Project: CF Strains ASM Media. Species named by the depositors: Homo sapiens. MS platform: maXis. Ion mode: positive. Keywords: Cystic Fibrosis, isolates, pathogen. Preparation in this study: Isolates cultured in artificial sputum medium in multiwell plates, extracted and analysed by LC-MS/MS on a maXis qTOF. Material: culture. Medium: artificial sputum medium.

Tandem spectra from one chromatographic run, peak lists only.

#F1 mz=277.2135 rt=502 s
121.026	169
146.061	188
147.066	182
149.021	228
175.062	999
177.069	136
188.069	250
188.094	212
191.056	304
202.089	550

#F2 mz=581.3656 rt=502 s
103.041	119
164.921	106
169.050	143
211.127	229
357.190	229
358.195	226
411.236	232
435.309	423
436.317	232
581.364	999

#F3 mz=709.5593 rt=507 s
349.263	49
351.231	42
353.267	871
354.272	163
355.271	54
379.282	999
379.344	49
380.284	388
381.289	37
705.436	34

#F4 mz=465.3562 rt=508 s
102.089	170
203.055	196
216.131	237
232.076	193
311.296	892
328.322	290
353.230	175
368.351	777
375.281	177
465.355	999

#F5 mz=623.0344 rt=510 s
184.073	147
352.948	175
393.971	269
413.973	190
415.969	152
475.997	316
477.991	277
540.009	829
558.015	280
623.031	999

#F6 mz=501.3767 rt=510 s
100.076	112
101.058	103
111.113	101
118.086	115
151.074	124
227.061	97
288.197	104
304.203	95
315.120	128
501.377	999

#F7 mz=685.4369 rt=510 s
118.084	160
121.096	140
123.126	178
124.041	140
186.060	154
353.267	380
354.274	189
376.268	169
497.309	142
685.433	999

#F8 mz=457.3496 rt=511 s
97.023	83
116.032	100
135.085	98
196.072	85
242.288	78
277.215	112
314.231	81
315.190	79
438.320	81
457.351	999

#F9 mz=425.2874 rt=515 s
84.079	64
98.981	53
99.102	52
119.084	60
121.098	59
326.304	87
362.302	57
382.416	54
405.338	55
425.287	999

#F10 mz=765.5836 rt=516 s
101.070	62
184.073	647
185.078	63
186.078	136
288.176	58
379.284	63
407.318	66
409.293	999
410.294	492
627.542	75

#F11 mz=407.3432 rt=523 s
96.080	140
123.102	116
124.995	235
133.062	118
182.080	175
184.074	189
185.079	160
225.046	140
264.267	409
407.343	999

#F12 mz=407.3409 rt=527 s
82.064	100
125.024	137
131.045	103
153.151	127
155.033	98
184.075	227
264.265	182
265.269	163
283.270	112
407.341	999

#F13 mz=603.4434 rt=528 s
146.088	144
245.111	161
257.157	138
261.152	195
325.231	131
359.082	159
407.201	280
435.238	144
541.386	138
603.443	999

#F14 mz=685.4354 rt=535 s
115.077	48
184.075	44
220.067	43
325.271	50
496.255	61
497.292	42
552.336	42
665.471	66
666.467	41
685.436	999

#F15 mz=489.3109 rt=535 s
95.933	157
156.139	134
166.092	131
171.133	141
242.278	141
380.141	143
429.281	187
441.347	143
487.344	210
489.310	999

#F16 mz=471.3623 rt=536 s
79.051	99
189.030	121
193.179	97
195.174	95
199.047	99
311.301	129
350.300	95
428.280	94
468.426	99
471.360	999

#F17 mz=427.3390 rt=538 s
55.902	115
131.086	146
135.118	109
141.090	109
175.064	109
234.148	117
245.193	128
280.304	113
326.306	220
427.342	999

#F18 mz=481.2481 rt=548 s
98.093	137
118.086	124
195.093	118
293.087	124
348.806	116
397.298	146
398.833	120
441.301	167
443.303	118
481.250	999

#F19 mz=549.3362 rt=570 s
100.110	130
139.078	194
185.079	135
252.264	170
264.268	999
278.289	223
282.275	181
379.255	185
546.375	181
547.382	142

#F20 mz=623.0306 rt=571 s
264.268	406
393.973	241
413.974	167
415.975	145
475.993	326
477.990	415
540.006	999
558.016	184
620.387	124
623.032	726

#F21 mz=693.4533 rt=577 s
189.112	71
211.097	158
282.282	68
353.234	103
437.215	161
438.214	84
505.352	106
552.508	117
691.512	520
693.457	999

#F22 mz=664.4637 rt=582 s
115.073	570
200.117	611
203.126	730
551.328	487
552.328	507
607.391	999
647.562	419
661.359	466
661.461	497
664.455	502

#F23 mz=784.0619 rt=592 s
117.090	210
175.136	279
184.074	999
186.124	401
215.144	283
233.174	300
291.216	185
331.246	112
367.278	99
687.650	110

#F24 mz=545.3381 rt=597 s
139.029	189
147.166	255
251.044	480
272.213	183
295.193	180
307.110	999
331.148	249
363.173	591
419.232	342
444.341	195

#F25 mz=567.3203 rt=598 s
134.102	123
137.133	185
239.120	126
301.294	121
310.315	254
311.306	123
327.339	155
426.391	155
535.459	117
567.317	999

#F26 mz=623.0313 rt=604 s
264.269	471
393.973	145
413.980	158
415.976	163
455.986	159
475.994	167
477.988	351
540.006	999
558.017	276
623.031	870

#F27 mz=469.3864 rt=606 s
142.129	43
183.108	52
188.072	50
230.250	44
363.780	43
368.348	44
380.382	51
440.299	74
451.344	61
469.387	999

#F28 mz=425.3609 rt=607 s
87.045	64
111.079	69
130.061	80
151.040	88
160.079	68
173.149	89
257.116	62
312.310	60
386.145	56
425.358	999

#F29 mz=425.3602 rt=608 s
111.040	73
111.892	73
145.068	75
163.152	75
175.067	74
186.185	74
197.008	79
230.996	75
248.958	74
425.362	999

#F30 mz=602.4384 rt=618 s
87.045	183
123.115	180
159.079	200
207.062	289
378.184	185
435.341	217
488.307	193
490.309	626
600.425	378
602.440	999

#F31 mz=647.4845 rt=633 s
80.950	129
177.106	127
260.162	127
261.961	135
262.251	442
264.268	999
282.276	269
645.367	165
645.475	250
647.482	944

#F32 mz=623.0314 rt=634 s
264.268	233
351.963	246
415.974	249
455.987	298
475.991	236
477.987	466
479.003	189
540.008	903
558.019	358
623.032	999

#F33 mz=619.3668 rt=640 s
265.265	158
393.972	251
413.976	186
455.991	353
475.995	399
477.988	349
540.007	999
541.005	168
558.020	274
619.371	507

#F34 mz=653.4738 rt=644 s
139.109	135
178.909	153
252.269	259
260.169	142
264.265	439
317.207	205
319.230	166
385.236	137
632.636	194
653.479	999

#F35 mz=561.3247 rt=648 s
144.107	155
148.072	158
174.982	163
282.281	295
299.309	183
310.311	436
430.370	155
559.376	516
559.515	999
561.326	551

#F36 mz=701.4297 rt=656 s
124.997	142
184.073	999
185.075	158
252.262	140
264.267	692
341.225	133
393.232	175
589.469	206
606.567	186
701.430	674

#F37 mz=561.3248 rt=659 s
123.115	209
282.281	259
299.304	270
309.327	250
310.308	347
357.321	191
539.191	176
559.383	993
559.515	999
561.322	943

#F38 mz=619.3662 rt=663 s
292.930	177
393.974	222
456.013	242
477.986	389
540.006	999
558.012	305
573.365	265
616.572	199
617.570	227
619.369	744

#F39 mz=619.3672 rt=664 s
313.179	321
332.937	249
455.990	238
475.990	340
477.989	315
540.005	999
540.083	241
541.012	249
558.016	327
619.361	470

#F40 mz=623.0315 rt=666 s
264.274	304
351.956	190
393.978	184
455.984	180
475.996	188
477.986	265
540.009	999
558.020	265
620.374	292
623.033	894

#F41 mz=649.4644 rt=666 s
213.082	275
252.267	267
264.268	289
323.184	146
537.336	210
538.333	163
647.438	408
647.473	177
647.629	199
649.463	999

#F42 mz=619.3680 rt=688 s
195.131	266
265.308	227
290.934	248
366.957	248
426.163	244
475.997	400
499.374	255
540.006	999
573.363	337
619.362	698

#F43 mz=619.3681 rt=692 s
105.085	496
233.003	439
247.905	439
264.269	617
311.950	445
477.996	477
540.004	993
558.019	675
573.360	458
619.370	999

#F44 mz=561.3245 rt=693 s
143.926	128
252.268	159
262.247	151
264.267	999
265.268	246
282.276	279
515.320	171
559.377	407
559.520	241
561.330	427

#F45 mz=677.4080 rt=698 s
163.108	245
175.101	126
233.146	131
252.265	137
276.158	231
511.258	142
624.394	192
643.623	137
658.658	135
677.411	999

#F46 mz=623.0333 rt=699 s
215.153	261
264.265	612
393.970	318
415.973	397
455.989	414
477.984	351
540.003	986
558.030	354
620.360	278
623.033	999

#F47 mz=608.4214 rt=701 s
89.062	84
279.244	99
314.274	105
365.215	99
511.966	85
564.699	87
591.495	81
605.472	84
606.414	87
608.421	999

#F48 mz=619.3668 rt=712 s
241.058	240
264.269	470
289.948	224
377.275	230
455.981	271
475.995	284
477.990	552
540.007	999
558.016	410
619.363	690

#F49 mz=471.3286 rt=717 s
95.081	128
121.061	145
151.074	124
181.077	126
336.815	138
341.927	155
381.798	121
454.320	119
469.369	128
471.331	999

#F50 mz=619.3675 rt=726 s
275.107	179
413.984	176
477.979	198
540.004	628
541.030	184
558.008	246
566.485	179
573.353	220
616.624	201
619.369	999

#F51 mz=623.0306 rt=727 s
353.947	246
393.966	404
455.973	298
457.973	268
477.995	529
533.327	275
540.002	999
558.029	375
620.497	246
623.030	492

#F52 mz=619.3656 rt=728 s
145.896	349
191.027	386
196.972	365
254.934	360
310.931	344
353.959	365
393.968	544
540.006	999
558.025	729
619.370	962

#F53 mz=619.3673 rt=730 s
235.202	252
351.018	236
393.972	232
436.258	240
475.999	302
477.992	457
540.011	999
574.356	232
616.572	244
619.361	867

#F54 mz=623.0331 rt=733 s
188.009	287
311.993	279
413.971	271
477.990	371
540.009	999
564.060	312
573.099	275
619.364	650
621.367	341
623.037	850

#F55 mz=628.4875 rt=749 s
144.072	141
173.055	117
261.166	143
264.266	117
267.030	120
327.289	122
527.371	162
560.500	999
561.453	154
561.501	275

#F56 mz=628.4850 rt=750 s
80.042	88
111.077	86
177.227	88
208.166	85
326.987	88
369.794	103
560.501	999
561.381	118
561.508	292
562.509	101

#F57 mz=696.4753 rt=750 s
87.047	142
99.080	128
121.975	122
307.195	132
535.344	128
560.496	999
561.504	380
562.505	224
599.497	142
694.650	151

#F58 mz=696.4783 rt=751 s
220.195	106
560.505	999
561.504	305
562.519	243
600.512	89
629.526	150
649.426	85
693.555	85
694.417	86
694.628	97

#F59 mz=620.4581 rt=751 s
177.019	219
233.182	174
415.977	507
475.987	297
540.008	516
558.012	190
559.383	216
560.498	999
561.501	462
599.591	214

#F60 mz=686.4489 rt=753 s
133.087	151
161.018	132
229.840	144
241.067	141
286.179	141
312.328	139
319.209	151
560.503	999
561.507	587
619.461	174

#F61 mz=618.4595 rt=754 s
107.963	254
215.170	213
341.402	209
359.934	227
413.976	340
475.996	227
540.007	343
543.924	216
560.502	999
561.505	350

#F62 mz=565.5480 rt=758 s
133.106	85
262.255	142
264.268	999
265.272	155
270.285	92
281.271	102
282.279	163
309.321	117
327.340	118
563.499	105

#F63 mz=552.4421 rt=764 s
88.076	75
200.162	68
281.287	78
288.195	999
289.199	262
298.296	64
314.340	74
523.466	67
530.338	71
550.629	238

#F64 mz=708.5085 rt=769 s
495.265	319
496.278	359
551.327	774
552.330	493
607.387	999
608.393	515
639.497	458
640.502	374
663.453	692
664.457	663

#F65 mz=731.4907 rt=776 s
87.045	36
88.048	30
184.073	55
685.442	111
686.438	999
687.442	890
688.445	191
688.596	28
689.449	59
692.905	31

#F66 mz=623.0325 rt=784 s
102.036	184
272.929	203
393.971	211
413.975	173
477.986	408
540.008	305
557.997	238
619.372	267
621.395	184
623.031	999

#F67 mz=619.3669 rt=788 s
216.919	421
226.950	450
241.089	393
254.914	374
393.980	402
475.993	611
477.987	393
540.013	450
573.375	455
619.367	999

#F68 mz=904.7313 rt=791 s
124.085	196
226.950	101
242.284	999
243.289	227
244.286	72
247.168	471
608.405	133
663.449	136
664.460	175
904.729	107

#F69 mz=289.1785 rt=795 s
108.060	540
121.088	639
124.081	770
148.084	508
175.061	999
187.056	524
190.962	663
194.866	500
216.099	516
242.248	524

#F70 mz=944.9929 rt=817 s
115.038	935
406.961	794
439.952	743
537.411	871
574.808	717
651.549	781
695.103	756
726.706	756
758.638	781
876.236	999

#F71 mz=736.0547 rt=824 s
115.038	304
250.790	94
533.745	118
540.716	137
544.800	94
588.260	116
609.296	96
640.923	106
644.013	999
651.666	113

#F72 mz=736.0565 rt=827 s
115.035	229
369.917	169
512.846	136
542.302	167
595.838	126
622.030	130
627.890	138
644.011	999
645.012	260
716.784	136

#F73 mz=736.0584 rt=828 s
291.707	145
320.937	137
478.361	143
480.816	135
509.175	145
544.420	152
587.064	156
639.102	135
644.007	999
647.035	166
